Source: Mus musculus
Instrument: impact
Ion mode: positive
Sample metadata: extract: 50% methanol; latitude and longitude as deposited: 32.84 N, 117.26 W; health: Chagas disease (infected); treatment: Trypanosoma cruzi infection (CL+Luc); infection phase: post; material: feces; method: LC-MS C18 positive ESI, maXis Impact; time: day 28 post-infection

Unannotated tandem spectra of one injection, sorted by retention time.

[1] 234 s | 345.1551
mz=72.0881 int=7
mz=86.1028 int=18
mz=110.0774 int=7
mz=120.0865 int=9
mz=123.0501 int=9
mz=130.0711 int=6
mz=147.1196 int=6
mz=159.0983 int=7
mz=162.0958 int=5
mz=171.1526 int=6
mz=230.0483 int=5
mz=273.1351 int=99
mz=274.1396 int=6
mz=281.0898 int=5
mz=287.1491 int=7
mz=299.1079 int=6
mz=327.0958 int=6
mz=345.1555 int=100

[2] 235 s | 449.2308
mz=86.1020 int=20
mz=110.0768 int=13
mz=120.0857 int=35
mz=130.0697 int=26
mz=132.0861 int=17
mz=144.0858 int=11
mz=157.1368 int=9
mz=159.0961 int=56
mz=170.0647 int=14
mz=180.1059 int=13
mz=187.0918 int=18
mz=200.1477 int=10
mz=227.1576 int=11
mz=255.1539 int=17
mz=263.1444 int=8
mz=272.1797 int=30
mz=377.2165 int=100
mz=378.2213 int=15

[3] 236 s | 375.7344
mz=70.0713 int=4
mz=84.0870 int=4
mz=86.1024 int=10
mz=103.0590 int=5
mz=120.0864 int=54
mz=121.0893 int=3
mz=129.1079 int=17
mz=130.1095 int=2
mz=159.0901 int=2
mz=185.1704 int=2
mz=201.1284 int=2
mz=229.1594 int=2
mz=233.1709 int=3
mz=245.1378 int=3
mz=263.1424 int=15
mz=264.1464 int=4
mz=303.1813 int=100
mz=304.1848 int=15

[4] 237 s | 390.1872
mz=84.0888 int=8
mz=86.1027 int=100
mz=110.0770 int=14
mz=120.0857 int=79
mz=121.0899 int=8
mz=130.0690 int=12
mz=134.1025 int=11
mz=143.1218 int=7
mz=144.0853 int=8
mz=159.0956 int=10
mz=166.0924 int=10
mz=180.1091 int=13
mz=197.1342 int=7
mz=199.1841 int=30
mz=227.1833 int=7
mz=233.1682 int=19
mz=279.1746 int=23
mz=317.1590 int=11

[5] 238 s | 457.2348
mz=70.0721 int=16
mz=86.1023 int=29
mz=107.0534 int=22
mz=110.0787 int=11
mz=120.0863 int=15
mz=126.0978 int=22
mz=143.1226 int=11
mz=144.1071 int=23
mz=180.1071 int=26
mz=183.1539 int=19
mz=187.1503 int=12
mz=199.1845 int=33
mz=206.1219 int=100
mz=207.1245 int=14
mz=227.1814 int=12
mz=229.1591 int=90
mz=292.1574 int=20
mz=309.1842 int=33

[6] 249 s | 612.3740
mz=86.1025 int=40
mz=143.1223 int=16
mz=157.1382 int=100
mz=171.1174 int=24
mz=185.1332 int=47
mz=204.1396 int=15
mz=227.1069 int=35
mz=242.1548 int=83
mz=270.1858 int=38
mz=318.1796 int=28
mz=327.2414 int=27
mz=340.1895 int=23
mz=355.2372 int=23
mz=393.2443 int=17
mz=431.2638 int=24
mz=466.2372 int=22
mz=478.2661 int=24
mz=536.2659 int=24

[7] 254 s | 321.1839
mz=83.0911 int=9
mz=108.0863 int=67
mz=124.0807 int=8
mz=126.0975 int=30
mz=134.0636 int=12
mz=134.1010 int=7
mz=136.0806 int=74
mz=148.0810 int=37
mz=150.0964 int=100
mz=151.1004 int=9
mz=166.0914 int=23
mz=168.1069 int=71
mz=169.1112 int=7
mz=178.0911 int=46
mz=194.0867 int=36
mz=196.1011 int=27
mz=233.1694 int=11
mz=275.1816 int=8

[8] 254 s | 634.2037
mz=311.0859 int=2
mz=395.2600 int=2
mz=484.2531 int=1
mz=500.2120 int=3
mz=502.2607 int=2
mz=504.2381 int=1
mz=518.2228 int=3
mz=520.2747 int=3
mz=522.2454 int=3
mz=534.2199 int=5
mz=536.2373 int=100
mz=537.1479 int=2
mz=537.2404 int=38
mz=538.2380 int=10
mz=539.2451 int=2
mz=540.2269 int=2
mz=554.2478 int=8
mz=555.2468 int=2

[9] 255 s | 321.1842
mz=83.0916 int=21
mz=105.0758 int=15
mz=106.0710 int=9
mz=107.0558 int=9
mz=108.0869 int=76
mz=124.0803 int=11
mz=126.0959 int=35
mz=134.1028 int=15
mz=136.0809 int=67
mz=148.0807 int=61
mz=149.0837 int=13
mz=150.0959 int=100
mz=166.0916 int=37
mz=168.1073 int=62
mz=176.0762 int=9
mz=178.0916 int=48
mz=194.0841 int=41
mz=196.1003 int=23

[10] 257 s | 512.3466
mz=70.0742 int=10
mz=86.1025 int=26
mz=110.0784 int=8
mz=120.0858 int=10
mz=126.0277 int=11
mz=143.1235 int=23
mz=147.1213 int=9
mz=171.1173 int=16
mz=180.1092 int=11
mz=208.0704 int=10
mz=229.1582 int=100
mz=230.1639 int=19
mz=337.2551 int=12
mz=387.2112 int=8
mz=433.1610 int=12
mz=462.2690 int=11
mz=509.2616 int=8
mz=509.3042 int=11

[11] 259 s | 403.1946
mz=107.0900 int=3
mz=109.1062 int=2
mz=119.0905 int=4
mz=120.0856 int=3
mz=135.1219 int=2
mz=159.1210 int=2
mz=273.1404 int=4
mz=273.1732 int=8
mz=331.1758 int=100
mz=332.1779 int=15
mz=333.1795 int=3
mz=345.1889 int=12
mz=346.1980 int=2
mz=357.1627 int=10
mz=365.3165 int=2
mz=375.1701 int=3
mz=400.2799 int=2
mz=403.1962 int=88

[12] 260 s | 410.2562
mz=85.0348 int=86
mz=86.1023 int=18
mz=95.0924 int=15
mz=110.0778 int=14
mz=123.0499 int=91
mz=144.1065 int=18
mz=145.0339 int=19
mz=147.0487 int=31
mz=149.0653 int=23
mz=163.0785 int=20
mz=177.0610 int=81
mz=221.1574 int=31
mz=249.1528 int=100
mz=250.1559 int=22
mz=351.1837 int=43
mz=393.2251 int=26
mz=408.2176 int=15
mz=410.2570 int=92

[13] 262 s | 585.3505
mz=70.0724 int=10
mz=86.1027 int=15
mz=157.1021 int=51
mz=169.1374 int=28
mz=175.1244 int=16
mz=185.0966 int=47
mz=229.1577 int=11
mz=284.1638 int=10
mz=312.1587 int=30
mz=343.1683 int=100
mz=399.1901 int=33
mz=444.2508 int=10
mz=488.3189 int=12
mz=498.2590 int=10
mz=541.8348 int=10
mz=559.3593 int=37
mz=560.3600 int=11
mz=585.3514 int=15

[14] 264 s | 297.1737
mz=83.0921 int=14
mz=110.0657 int=14
mz=124.0814 int=33
mz=125.0883 int=21
mz=126.0968 int=19
mz=136.0809 int=24
mz=164.0757 int=20
mz=166.0905 int=8
mz=211.1270 int=44
mz=212.1326 int=19
mz=225.1426 int=22
mz=226.1531 int=9
mz=269.1308 int=16
mz=270.1370 int=17
mz=271.1486 int=23
mz=283.1499 int=17
mz=285.1632 int=100
mz=286.1676 int=14

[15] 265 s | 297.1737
mz=83.0926 int=16
mz=110.0648 int=16
mz=124.0810 int=43
mz=125.0885 int=20
mz=126.0951 int=18
mz=136.0801 int=19
mz=164.0764 int=22
mz=180.1082 int=10
mz=211.1256 int=32
mz=212.1322 int=20
mz=225.1423 int=19
mz=269.1312 int=15
mz=270.1402 int=15
mz=271.1466 int=17
mz=283.1494 int=16
mz=284.1594 int=9
mz=285.1633 int=100
mz=286.1667 int=15

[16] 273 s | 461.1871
mz=110.0764 int=12
mz=120.0883 int=11
mz=136.0668 int=13
mz=137.0644 int=15
mz=147.1231 int=12
mz=286.1838 int=13
mz=304.1945 int=22
mz=323.0981 int=18
mz=355.2151 int=12
mz=364.1421 int=17
mz=372.1553 int=22
mz=372.6508 int=42
mz=373.1511 int=14
mz=384.1541 int=13
mz=393.6548 int=13
mz=459.2382 int=25
mz=459.2778 int=15
mz=461.1866 int=100

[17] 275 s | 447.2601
mz=110.0757 int=5
mz=124.0807 int=21
mz=133.0365 int=2
mz=134.0321 int=4
mz=136.0689 int=3
mz=140.1119 int=18
mz=141.1155 int=2
mz=156.0823 int=4
mz=223.1392 int=3
mz=253.1961 int=10
mz=279.2364 int=2
mz=351.1888 int=3
mz=369.1942 int=2
mz=375.2379 int=98
mz=376.2421 int=23
mz=377.2415 int=3
mz=445.2543 int=4
mz=447.2593 int=100

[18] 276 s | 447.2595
mz=110.0770 int=5
mz=124.0815 int=17
mz=134.0320 int=3
mz=136.0667 int=3
mz=140.1119 int=15
mz=156.0811 int=3
mz=253.1963 int=6
mz=259.1576 int=2
mz=271.2126 int=2
mz=317.1990 int=2
mz=351.1866 int=3
mz=369.2004 int=2
mz=375.2377 int=100
mz=376.2415 int=22
mz=377.2415 int=3
mz=406.3077 int=2
mz=445.2576 int=3
mz=447.2595 int=91

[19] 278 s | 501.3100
mz=86.1034 int=12
mz=98.1026 int=36
mz=110.0775 int=11
mz=116.0759 int=21
mz=132.0861 int=16
mz=134.1012 int=11
mz=156.0821 int=9
mz=217.1740 int=59
mz=218.1772 int=9
mz=229.1539 int=8
mz=245.1688 int=100
mz=246.1719 int=19
mz=273.1628 int=33
mz=274.1658 int=12
mz=317.0724 int=10
mz=345.1492 int=12
mz=498.3201 int=17
mz=499.3152 int=11

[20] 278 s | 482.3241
mz=107.0927 int=5
mz=110.0767 int=50
mz=131.0750 int=5
mz=145.1060 int=6
mz=156.0815 int=100
mz=157.0850 int=7
mz=173.1387 int=5
mz=180.1059 int=5
mz=209.1339 int=5
mz=227.1449 int=6
mz=331.1700 int=10
mz=359.1621 int=28
mz=360.1723 int=5
mz=369.2473 int=9
mz=436.3217 int=5
mz=479.2942 int=6
mz=480.3020 int=19
mz=482.3253 int=47

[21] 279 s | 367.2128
mz=93.0762 int=7
mz=95.0909 int=8
mz=116.0739 int=7
mz=121.1041 int=8
mz=135.0822 int=7
mz=147.1219 int=11
mz=149.1261 int=6
mz=151.1171 int=6
mz=163.0813 int=8
mz=166.0937 int=6
mz=169.1063 int=7
mz=178.0494 int=6
mz=180.1060 int=10
mz=263.0905 int=8
mz=349.2015 int=6
mz=351.1847 int=6
mz=365.2385 int=8
mz=367.2129 int=100

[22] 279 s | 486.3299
mz=103.0813 int=8
mz=110.0771 int=20
mz=131.0756 int=49
mz=156.0827 int=21
mz=180.1057 int=10
mz=209.1362 int=9
mz=271.1457 int=9
mz=331.1695 int=32
mz=349.1699 int=10
mz=351.1850 int=16
mz=353.2505 int=8
mz=359.1628 int=100
mz=360.1665 int=28
mz=369.1973 int=13
mz=369.2440 int=16
mz=419.2641 int=71
mz=483.3278 int=13
mz=484.2910 int=12

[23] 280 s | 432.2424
mz=118.0925 int=12
mz=119.0908 int=8
mz=146.0318 int=8
mz=147.1198 int=7
mz=160.0474 int=11
mz=228.0518 int=95
mz=229.0593 int=100
mz=240.1126 int=12
mz=258.1187 int=8
mz=276.1320 int=7
mz=291.1989 int=13
mz=293.2167 int=7
mz=308.1604 int=9
mz=351.1920 int=7
mz=412.2164 int=9
mz=414.2319 int=7
mz=417.0906 int=8
mz=432.2445 int=14

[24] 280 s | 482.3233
mz=110.0764 int=53
mz=111.0810 int=7
mz=131.0749 int=17
mz=133.1063 int=7
mz=156.0818 int=83
mz=157.0834 int=8
mz=271.1472 int=14
mz=299.1412 int=11
mz=330.1617 int=8
mz=331.1694 int=19
mz=337.2550 int=7
mz=358.1534 int=32
mz=359.1624 int=100
mz=360.1653 int=24
mz=369.2436 int=11
mz=436.3160 int=7
mz=480.3060 int=16
mz=482.3250 int=59

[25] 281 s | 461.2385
mz=84.0861 int=6
mz=120.0834 int=5
mz=144.1072 int=26
mz=145.1054 int=6
mz=147.1227 int=6
mz=177.0584 int=7
mz=228.0502 int=12
mz=247.0871 int=8
mz=256.0469 int=8
mz=331.2104 int=11
mz=353.2000 int=9
mz=389.2162 int=93
mz=390.2206 int=18
mz=403.2354 int=12
mz=458.3408 int=6
mz=459.2373 int=13
mz=459.2815 int=8
mz=461.2393 int=100

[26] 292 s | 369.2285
mz=105.0755 int=19
mz=107.0907 int=19
mz=119.0898 int=17
mz=121.1060 int=16
mz=133.1059 int=22
mz=145.1064 int=24
mz=147.1218 int=19
mz=157.1077 int=13
mz=159.1207 int=26
mz=171.1206 int=13
mz=173.1372 int=15
mz=185.1358 int=18
mz=199.1520 int=19
mz=211.1524 int=13
mz=213.1674 int=29
mz=247.1734 int=21
mz=355.2662 int=100
mz=369.2274 int=40

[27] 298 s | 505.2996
mz=133.1057 int=2
mz=145.1066 int=2
mz=159.1218 int=2
mz=213.1678 int=3
mz=337.2524 int=2
mz=355.2654 int=32
mz=356.2704 int=6
mz=371.2619 int=3
mz=373.2738 int=9
mz=411.2509 int=3
mz=433.2092 int=2
mz=433.2797 int=49
mz=434.2823 int=11
mz=447.2957 int=3
mz=471.3640 int=3
mz=503.3018 int=6
mz=503.3381 int=3
mz=505.3001 int=100

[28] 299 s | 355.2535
mz=93.0751 int=8
mz=95.0919 int=10
mz=105.0755 int=8
mz=107.0914 int=9
mz=109.1063 int=8
mz=119.0914 int=15
mz=133.1079 int=10
mz=135.1222 int=20
mz=137.1027 int=7
mz=143.0909 int=9
mz=145.1032 int=8
mz=159.1230 int=21
mz=161.1362 int=7
mz=171.1239 int=10
mz=185.1383 int=7
mz=213.1682 int=7
mz=353.2300 int=19
mz=355.2498 int=100

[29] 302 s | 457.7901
mz=95.0934 int=5
mz=107.0917 int=7
mz=121.1055 int=5
mz=131.0758 int=19
mz=133.1063 int=7
mz=149.1012 int=17
mz=159.1225 int=9
mz=199.1529 int=5
mz=351.1882 int=7
mz=355.2683 int=15
mz=389.2546 int=100
mz=390.2527 int=7
mz=409.1839 int=6
mz=427.2009 int=6
mz=429.2329 int=6
mz=431.2677 int=11
mz=445.2141 int=7
mz=447.2461 int=8

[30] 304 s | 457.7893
mz=119.0925 int=12
mz=121.1064 int=9
mz=131.0761 int=20
mz=135.1216 int=9
mz=145.1042 int=9
mz=147.1213 int=9
mz=149.1006 int=28
mz=159.1202 int=16
mz=189.1333 int=8
mz=355.2632 int=19
mz=389.2534 int=100
mz=390.2588 int=14
mz=427.1960 int=8
mz=431.2658 int=17
mz=445.2021 int=10
mz=447.2452 int=17
mz=448.2495 int=8
mz=455.2523 int=7

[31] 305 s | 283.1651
mz=81.0757 int=13
mz=95.0914 int=15
mz=105.0747 int=15
mz=119.0905 int=15
mz=131.0904 int=14
mz=145.1075 int=17
mz=147.1223 int=15
mz=159.1216 int=26
mz=161.1379 int=14
mz=187.1101 int=16
mz=191.1101 int=13
mz=196.1157 int=15
mz=197.1133 int=18
mz=200.1199 int=30
mz=206.1188 int=65
mz=215.1235 int=78
mz=224.1294 int=100
mz=233.1343 int=30

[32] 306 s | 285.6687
mz=81.0770 int=12
mz=105.0748 int=12
mz=121.1066 int=10
mz=133.1057 int=11
mz=145.1062 int=13
mz=147.1213 int=10
mz=159.1210 int=19
mz=161.1369 int=16
mz=187.1101 int=12
mz=196.1007 int=9
mz=197.1134 int=12
mz=200.1190 int=20
mz=206.1193 int=49
mz=215.1239 int=78
mz=224.1294 int=100
mz=233.1339 int=28
mz=269.1103 int=11
mz=271.1249 int=12

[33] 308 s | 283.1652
mz=81.0763 int=22
mz=93.0756 int=17
mz=95.0929 int=14
mz=105.0750 int=18
mz=119.0907 int=15
mz=133.1053 int=16
mz=143.0600 int=13
mz=147.1211 int=14
mz=159.1215 int=23
mz=161.1363 int=14
mz=187.1104 int=21
mz=197.1132 int=15
mz=200.1206 int=17
mz=206.1196 int=68
mz=215.1231 int=71
mz=224.1292 int=100
mz=233.1339 int=29
mz=271.1267 int=14

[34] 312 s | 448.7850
mz=124.0811 int=70
mz=135.1216 int=9
mz=140.1122 int=49
mz=141.1145 int=7
mz=145.1057 int=8
mz=147.1214 int=7
mz=159.1224 int=14
mz=161.1382 int=8
mz=216.1092 int=8
mz=253.1951 int=28
mz=355.2655 int=41
mz=356.2673 int=9
mz=373.2765 int=7
mz=411.2226 int=12
mz=429.2339 int=42
mz=430.2366 int=12
mz=446.2662 int=31
mz=447.2448 int=100

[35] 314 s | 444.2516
mz=120.0855 int=5
mz=122.0658 int=24
mz=124.0809 int=40
mz=138.0963 int=100
mz=139.0998 int=8
mz=140.1122 int=38
mz=141.1156 int=4
mz=147.1216 int=4
mz=207.1536 int=17
mz=235.1470 int=5
mz=251.1788 int=50
mz=252.1824 int=9
mz=253.1953 int=12
mz=279.1726 int=13
mz=355.2663 int=4
mz=400.2261 int=4
mz=429.2329 int=6
mz=444.2526 int=18

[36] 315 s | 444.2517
mz=111.0853 int=6
mz=122.0650 int=20
mz=124.0813 int=31
mz=131.0920 int=7
mz=135.1221 int=5
mz=138.0966 int=100
mz=139.1012 int=12
mz=140.1118 int=40
mz=147.1218 int=11
mz=149.1004 int=8
mz=159.1231 int=7
mz=207.1530 int=19
mz=251.1797 int=62
mz=252.1829 int=13
mz=253.1977 int=18
mz=279.1759 int=9
mz=429.2350 int=8
mz=444.2513 int=25

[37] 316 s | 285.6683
mz=81.0770 int=11
mz=95.0911 int=15
mz=105.0752 int=11
mz=107.0906 int=10
mz=119.0915 int=10
mz=145.1059 int=10
mz=159.1230 int=12
mz=161.1386 int=9
mz=187.0943 int=11
mz=187.1114 int=10
mz=190.0979 int=11
mz=196.0990 int=13
mz=197.1151 int=10
mz=206.1189 int=48
mz=209.1243 int=10
mz=215.1238 int=65
mz=224.1295 int=100
mz=233.1346 int=29

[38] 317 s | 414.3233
mz=85.0343 int=83
mz=93.0770 int=10
mz=95.0905 int=11
mz=107.0908 int=13
mz=109.1072 int=15
mz=121.1065 int=11
mz=133.1057 int=16
mz=135.1199 int=10
mz=137.1006 int=9
mz=144.1059 int=14
mz=145.1059 int=13
mz=146.1010 int=10
mz=147.1207 int=13
mz=159.1226 int=15
mz=173.1410 int=10
mz=369.2013 int=13
mz=395.3356 int=11
mz=414.3257 int=100

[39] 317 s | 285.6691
mz=81.0763 int=10
mz=107.0918 int=10
mz=119.0899 int=13
mz=121.1068 int=11
mz=147.1223 int=11
mz=159.1210 int=20
mz=173.1401 int=9
mz=183.0904 int=9
mz=187.0941 int=12
mz=191.1082 int=11
mz=197.1117 int=14
mz=200.1197 int=11
mz=203.1060 int=10
mz=206.1180 int=42
mz=215.1236 int=63
mz=224.1289 int=100
mz=233.1347 int=33
mz=242.1388 int=10

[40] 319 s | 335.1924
mz=81.0775 int=4
mz=95.0905 int=6
mz=110.9828 int=4
mz=111.0858 int=5
mz=123.0493 int=7
mz=131.0889 int=6
mz=135.1245 int=4
mz=145.1052 int=5
mz=147.0031 int=4
mz=165.0620 int=4
mz=171.0917 int=4
mz=171.1190 int=4
mz=189.0461 int=4
mz=211.1177 int=4
mz=317.1811 int=24
mz=333.1788 int=4
mz=333.2168 int=4
mz=335.1921 int=100

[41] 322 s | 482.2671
mz=86.1022 int=4
mz=158.1022 int=6
mz=169.1383 int=3
mz=176.1114 int=17
mz=188.1470 int=6
mz=241.1590 int=4
mz=245.1689 int=4
mz=269.1901 int=3
mz=289.1942 int=18
mz=290.1959 int=5
mz=317.1816 int=28
mz=318.1870 int=5
mz=335.1922 int=100
mz=336.1956 int=17
mz=337.1984 int=3
mz=353.2027 int=63
mz=354.2076 int=13
mz=355.2064 int=4

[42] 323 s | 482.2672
mz=86.1033 int=2
mz=128.0753 int=3
mz=158.1006 int=3
mz=176.1116 int=9
mz=188.1478 int=4
mz=241.1582 int=8
mz=245.1717 int=2
mz=289.1950 int=5
mz=290.1968 int=2
mz=317.1817 int=26
mz=318.1854 int=5
mz=335.1926 int=100
mz=336.1956 int=17
mz=337.1958 int=3
mz=339.1829 int=2
mz=353.2024 int=67
mz=354.2053 int=10
mz=355.2082 int=2

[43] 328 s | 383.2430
mz=72.0875 int=6
mz=81.0774 int=3
mz=95.0916 int=4
mz=105.0768 int=4
mz=149.1015 int=4
mz=151.0806 int=11
mz=163.0804 int=10
mz=247.2115 int=5
mz=257.1935 int=3
mz=275.2043 int=8
mz=292.2323 int=5
mz=346.2771 int=17
mz=350.3087 int=32
mz=351.3134 int=6
mz=363.3035 int=15
mz=364.3076 int=4
mz=367.3355 int=16
mz=383.2431 int=100

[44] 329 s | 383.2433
mz=72.0871 int=12
mz=95.0918 int=8
mz=123.0844 int=6
mz=133.1053 int=6
mz=135.0857 int=9
mz=151.0808 int=25
mz=163.0800 int=20
mz=175.1180 int=7
mz=247.2109 int=6
mz=275.2037 int=14
mz=292.2310 int=9
mz=346.2753 int=31
mz=350.3080 int=43
mz=351.3062 int=6
mz=363.3047 int=33
mz=367.3338 int=20
mz=381.3121 int=6
mz=383.2441 int=100

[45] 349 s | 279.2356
mz=67.0620 int=23
mz=79.0613 int=47
mz=81.0760 int=68
mz=91.0601 int=26
mz=93.0756 int=50
mz=95.0913 int=100
mz=105.0751 int=34
mz=107.0914 int=37
mz=109.1067 int=47
mz=119.0905 int=35
mz=121.1068 int=37
mz=133.1068 int=29
mz=135.1223 int=40
mz=147.1205 int=34
mz=161.1371 int=35
mz=177.0912 int=30
mz=225.1364 int=69
mz=271.1250 int=26

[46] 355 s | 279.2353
mz=79.0609 int=26
mz=81.0770 int=35
mz=91.0606 int=31
mz=93.0762 int=49
mz=95.0914 int=72
mz=105.0756 int=32
mz=107.0907 int=49
mz=109.1065 int=41
mz=119.0914 int=34
mz=121.1068 int=34
mz=133.1062 int=41
mz=135.1218 int=36
mz=147.1213 int=47
mz=170.0839 int=29
mz=171.0894 int=31
mz=177.0893 int=49
mz=225.1370 int=100
mz=271.1237 int=34

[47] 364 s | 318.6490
mz=107.0904 int=12
mz=133.1054 int=8
mz=145.1048 int=11
mz=147.1204 int=11
mz=159.1213 int=14
mz=192.0388 int=11
mz=199.1535 int=9
mz=202.0215 int=15
mz=210.0476 int=15
mz=220.0337 int=15
mz=238.0425 int=24
mz=246.0110 int=24
mz=254.0375 int=17
mz=256.0529 int=26
mz=264.0215 int=56
mz=282.0320 int=100
mz=283.0371 int=9
mz=300.0416 int=12

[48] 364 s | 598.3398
mz=145.1050 int=3
mz=146.0642 int=5
mz=147.1207 int=2
mz=162.0600 int=100
mz=163.0632 int=11
mz=174.0573 int=2
mz=190.0541 int=48
mz=191.0594 int=7
mz=192.0701 int=4
mz=208.0645 int=78
mz=209.0682 int=8
mz=209.1394 int=2
mz=245.1579 int=4
mz=247.1743 int=3
mz=337.2562 int=4
mz=355.2657 int=58
mz=356.2678 int=13
mz=462.2679 int=2

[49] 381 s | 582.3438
mz=128.0548 int=3
mz=145.1061 int=3
mz=146.0652 int=100
mz=147.0667 int=13
mz=159.1238 int=4
mz=174.0599 int=67
mz=175.0627 int=10
mz=192.0694 int=84
mz=193.0726 int=12
mz=199.1533 int=5
mz=227.1449 int=3
mz=245.1580 int=6
mz=337.2594 int=3
mz=355.2665 int=68
mz=356.2696 int=22
mz=357.2745 int=4
mz=579.3506 int=4
mz=580.3882 int=3

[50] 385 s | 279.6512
mz=79.0605 int=13
mz=93.0747 int=14
mz=95.0929 int=22
mz=104.1117 int=48
mz=109.1071 int=13
mz=112.9965 int=21
mz=125.0058 int=34
mz=131.0071 int=21
mz=136.9389 int=48
mz=139.0352 int=16
mz=154.9478 int=26
mz=162.9505 int=16
mz=172.9605 int=23
mz=180.9613 int=38
mz=184.0776 int=100
mz=198.9742 int=31
mz=210.9721 int=16
mz=216.9820 int=23

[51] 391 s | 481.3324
mz=95.0912 int=8
mz=103.0813 int=8
mz=131.0766 int=12
mz=135.1251 int=7
mz=149.1020 int=19
mz=149.1375 int=7
mz=159.1209 int=9
mz=201.0971 int=9
mz=259.1452 int=8
mz=306.2835 int=8
mz=308.2973 int=24
mz=309.2999 int=10
mz=397.2769 int=8
mz=446.2881 int=28
mz=446.7812 int=8
mz=463.2907 int=7
mz=479.2750 int=19
mz=481.3305 int=100

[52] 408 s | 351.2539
mz=95.0920 int=6
mz=107.0883 int=4
mz=121.0339 int=6
mz=123.0486 int=6
mz=167.0393 int=5
mz=171.0356 int=4
mz=174.9892 int=4
mz=179.0408 int=8
mz=190.9891 int=6
mz=208.9989 int=4
mz=215.0627 int=4
mz=261.1061 int=6
mz=316.2268 int=4
mz=323.1946 int=4
mz=335.1864 int=8
mz=337.2077 int=8
mz=349.2356 int=19
mz=351.2534 int=100

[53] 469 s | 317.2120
mz=81.0771 int=35
mz=83.0923 int=25
mz=93.0752 int=24
mz=95.0902 int=34
mz=105.0793 int=21
mz=107.0911 int=25
mz=109.1047 int=24
mz=119.0944 int=25
mz=121.1060 int=23
mz=133.1081 int=23
mz=135.1239 int=22
mz=147.1186 int=33
mz=161.1372 int=34
mz=225.0858 int=27
mz=243.0950 int=45
mz=261.1062 int=100
mz=262.1110 int=27
mz=317.2119 int=91

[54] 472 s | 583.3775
mz=81.0383 int=1
mz=117.0616 int=2
mz=117.0960 int=4
mz=175.1379 int=3
mz=233.1770 int=1
mz=301.1601 int=1
mz=331.1760 int=1
mz=331.2112 int=1
mz=339.2932 int=1
mz=389.2161 int=2
mz=447.2589 int=2
mz=505.3235 int=1
mz=506.2946 int=1
mz=554.3743 int=5
mz=554.8746 int=3
mz=555.3849 int=2
mz=563.3409 int=2
mz=583.3768 int=100

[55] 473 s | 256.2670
mz=102.0966 int=10
mz=116.1149 int=8
mz=144.1442 int=5
mz=256.2687 int=100

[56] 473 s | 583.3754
mz=115.0803 int=1
mz=117.0587 int=1
mz=117.0959 int=2
mz=157.1075 int=1
mz=175.1029 int=1
mz=255.1588 int=1
mz=301.1573 int=2
mz=389.2169 int=2
mz=389.2493 int=1
mz=447.2572 int=3
mz=448.2610 int=1
mz=505.2943 int=2
mz=545.3627 int=1
mz=554.3696 int=3
mz=554.8757 int=3
mz=563.3423 int=2
mz=564.3436 int=1
mz=583.3771 int=100

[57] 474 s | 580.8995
mz=81.0357 int=32
mz=115.0801 int=29
mz=117.0611 int=31
mz=117.0961 int=73
mz=157.1081 int=26
mz=157.1274 int=30
mz=175.1362 int=63
mz=301.1555 int=78
mz=302.1548 int=37
mz=313.1966 int=35
mz=331.1773 int=33
mz=389.2218 int=56
mz=447.2585 int=78
mz=505.2951 int=53
mz=554.3729 int=100
mz=554.8737 int=89
mz=563.3453 int=54
mz=577.3884 int=44

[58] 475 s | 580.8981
mz=117.0959 int=66
mz=131.0740 int=33
mz=139.0807 int=24
mz=145.0960 int=36
mz=175.1398 int=28
mz=177.1195 int=25
mz=233.1805 int=33
mz=301.1537 int=46
mz=331.1770 int=24
mz=389.2208 int=49
mz=447.2543 int=45
mz=447.2976 int=26
mz=505.3002 int=40
mz=554.3762 int=100
mz=554.8704 int=54
mz=563.3350 int=25
mz=568.6913 int=24
mz=577.3989 int=50

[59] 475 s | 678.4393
mz=87.0504 int=1
mz=103.0450 int=2
mz=115.0814 int=1
mz=117.0960 int=5
mz=131.0753 int=1
mz=137.1155 int=1
mz=157.1287 int=1
mz=175.1391 int=4
mz=233.1775 int=2
mz=331.2129 int=2
mz=389.2500 int=2
mz=405.2120 int=1
mz=521.2891 int=1
mz=579.3420 int=1
mz=637.3842 int=1
mz=649.4275 int=1
mz=676.4313 int=2
mz=678.4392 int=100

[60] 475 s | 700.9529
mz=87.0498 int=2
mz=103.0441 int=3
mz=117.0965 int=7
mz=157.1077 int=3
mz=157.1273 int=4
mz=175.1377 int=7
mz=186.1292 int=2
mz=233.1772 int=6
mz=313.2013 int=3
mz=331.2110 int=3
mz=389.2548 int=4
mz=447.2949 int=3
mz=449.2383 int=4
mz=565.3167 int=3
mz=623.3671 int=4
mz=664.4189 int=2
mz=681.4059 int=5
mz=700.9521 int=100

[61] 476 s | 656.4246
mz=103.0442 int=2
mz=117.0965 int=7
mz=175.1387 int=4
mz=233.1792 int=2
mz=313.1994 int=1
mz=361.1857 int=2
mz=371.2380 int=2
mz=389.2539 int=2
mz=419.2255 int=3
mz=447.2898 int=1
mz=477.2718 int=2
mz=487.3351 int=2
mz=535.3138 int=1
mz=620.4136 int=2
mz=620.9083 int=2
mz=627.9219 int=2
mz=651.3922 int=2
mz=656.4243 int=100

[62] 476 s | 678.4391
mz=103.0442 int=2
mz=117.0959 int=6
mz=157.1075 int=3
mz=157.1257 int=2
mz=163.0992 int=2
mz=175.1366 int=4
mz=191.0978 int=2
mz=233.1800 int=2
mz=313.2048 int=3
mz=347.1668 int=2
mz=389.2506 int=2
mz=405.2127 int=3
mz=463.2474 int=2
mz=521.2993 int=2
mz=579.3325 int=2
mz=637.3748 int=2
mz=649.4402 int=3
mz=678.4382 int=100

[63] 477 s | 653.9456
mz=87.0512 int=24
mz=103.0439 int=35
mz=115.0809 int=18
mz=117.0964 int=100
mz=157.1286 int=22
mz=175.1375 int=71
mz=233.1768 int=34
mz=313.1997 int=43
mz=361.1860 int=24
mz=371.2409 int=22
mz=389.2571 int=29
mz=419.2218 int=30
mz=535.3134 int=18
mz=593.3531 int=24
mz=627.9423 int=19
mz=650.4400 int=20
mz=651.3941 int=28
mz=652.4011 int=21

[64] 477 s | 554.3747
mz=99.0865 int=1
mz=117.0968 int=4
mz=131.0759 int=2
mz=157.1088 int=2
mz=175.1407 int=2
mz=233.1761 int=1
mz=255.1609 int=1
mz=313.2033 int=3
mz=314.2086 int=1
mz=331.2163 int=2
mz=389.2549 int=5
mz=447.2934 int=3
mz=448.2997 int=2
mz=505.3459 int=2
mz=552.3689 int=2
mz=554.3757 int=100

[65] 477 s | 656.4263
mz=87.0498 int=1
mz=99.0854 int=1
mz=103.0451 int=2
mz=117.0975 int=5
mz=175.1382 int=4
mz=186.1297 int=1
mz=233.1789 int=1
mz=313.2006 int=2
mz=331.2129 int=2
mz=361.1858 int=1
mz=389.2522 int=2
mz=419.2253 int=3
mz=477.2657 int=2
mz=535.3078 int=2
mz=593.3549 int=2
mz=627.4198 int=2
mz=651.3973 int=2
mz=656.4252 int=100

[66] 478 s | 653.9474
mz=87.0499 int=21
mz=99.0857 int=26
mz=108.0924 int=20
mz=117.0962 int=100
mz=147.0703 int=21
mz=175.1382 int=87
mz=186.1303 int=26
mz=233.1790 int=27
mz=331.2099 int=29
mz=361.1885 int=39
mz=419.2263 int=23
mz=535.3093 int=28
mz=593.3508 int=32
mz=627.4242 int=40
mz=627.9203 int=21
mz=650.4427 int=30
mz=651.3969 int=35
mz=652.4016 int=22

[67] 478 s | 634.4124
mz=87.0502 int=2
mz=99.0861 int=2
mz=103.0439 int=3
mz=115.0815 int=1
mz=117.0967 int=3
mz=157.1268 int=1
mz=175.1375 int=4
mz=233.1805 int=2
mz=317.1595 int=1
mz=375.2032 int=3
mz=389.2555 int=2
mz=491.2793 int=2
mz=549.3242 int=2
mz=605.4126 int=2
mz=605.9094 int=3
mz=607.3626 int=2
mz=631.4578 int=2
mz=634.4117 int=100

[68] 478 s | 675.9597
mz=87.0499 int=20
mz=99.0875 int=14
mz=103.0439 int=15
mz=117.0973 int=50
mz=133.0913 int=24
mz=157.1291 int=19
mz=175.1378 int=36
mz=233.1812 int=19
mz=313.2022 int=14
mz=347.1711 int=14
mz=389.2535 int=25
mz=405.2172 int=18
mz=521.3043 int=14
mz=579.3367 int=21
mz=637.3818 int=22
mz=672.4523 int=100
mz=672.9509 int=37
mz=673.4466 int=18

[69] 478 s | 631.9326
mz=87.0499 int=23
mz=103.0448 int=36
mz=117.0973 int=100
mz=157.1273 int=37
mz=161.0842 int=30
mz=175.1364 int=81
mz=177.1167 int=20
mz=186.1299 int=20
mz=233.1820 int=37
mz=313.2044 int=25
mz=375.2031 int=39
mz=389.2507 int=39
mz=433.2434 int=37
mz=549.3224 int=29
mz=605.4100 int=42
mz=605.9156 int=24
mz=607.3647 int=29
mz=629.4457 int=22

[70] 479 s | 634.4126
mz=81.0368 int=1
mz=99.0870 int=2
mz=103.0439 int=2
mz=117.0956 int=5
mz=157.1094 int=2
mz=157.1277 int=2
mz=175.1371 int=3
mz=233.1801 int=2
mz=313.2054 int=2
mz=375.2031 int=2
mz=389.2513 int=2
mz=433.2451 int=3
mz=491.2821 int=3
mz=549.3242 int=2
mz=605.4117 int=2
mz=605.9117 int=2
mz=607.3682 int=2
mz=634.4113 int=100

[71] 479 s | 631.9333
mz=99.0873 int=32
mz=103.0452 int=29
mz=108.0917 int=28
mz=117.0955 int=100
mz=161.0846 int=24
mz=175.1370 int=48
mz=186.1266 int=27
mz=233.1788 int=33
mz=371.2410 int=24
mz=375.2046 int=34
mz=389.2517 int=41
mz=433.2385 int=38
mz=491.2854 int=30
mz=549.3224 int=52
mz=605.4083 int=45
mz=605.9076 int=26
mz=607.3690 int=30
mz=628.4369 int=31

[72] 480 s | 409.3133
mz=95.0918 int=5
mz=105.0789 int=5
mz=107.0893 int=9
mz=113.0056 int=7
mz=123.0855 int=6
mz=123.1229 int=5
mz=135.0856 int=5
mz=149.0994 int=5
mz=149.1347 int=6
mz=151.0800 int=100
mz=152.0850 int=12
mz=165.0968 int=6
mz=169.0295 int=8
mz=191.1111 int=24
mz=192.1168 int=7
mz=203.1824 int=14
mz=205.1248 int=12
mz=409.3107 int=8

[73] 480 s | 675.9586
mz=89.0655 int=9
mz=103.0441 int=14
mz=117.0970 int=34
mz=131.0762 int=20
mz=175.1386 int=16
mz=233.1778 int=15
mz=313.2046 int=14
mz=347.1750 int=11
mz=389.2498 int=12
mz=405.2138 int=9
mz=463.2512 int=15
mz=579.3386 int=15
mz=642.3877 int=10
mz=649.9301 int=11
mz=671.9398 int=9
mz=672.4493 int=100
mz=672.9510 int=53
mz=673.4534 int=11

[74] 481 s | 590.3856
mz=115.0834 int=3
mz=117.0950 int=5
mz=131.0758 int=9
mz=133.0927 int=3
mz=175.1355 int=3
mz=255.1622 int=3
mz=345.1860 int=3
mz=389.2560 int=5
mz=461.2727 int=5
mz=505.3458 int=4
mz=532.6857 int=3
mz=554.3749 int=40
mz=554.8772 int=31
mz=555.3787 int=10
mz=563.3724 int=3
mz=587.3859 int=3
mz=587.4429 int=3
mz=590.3849 int=100
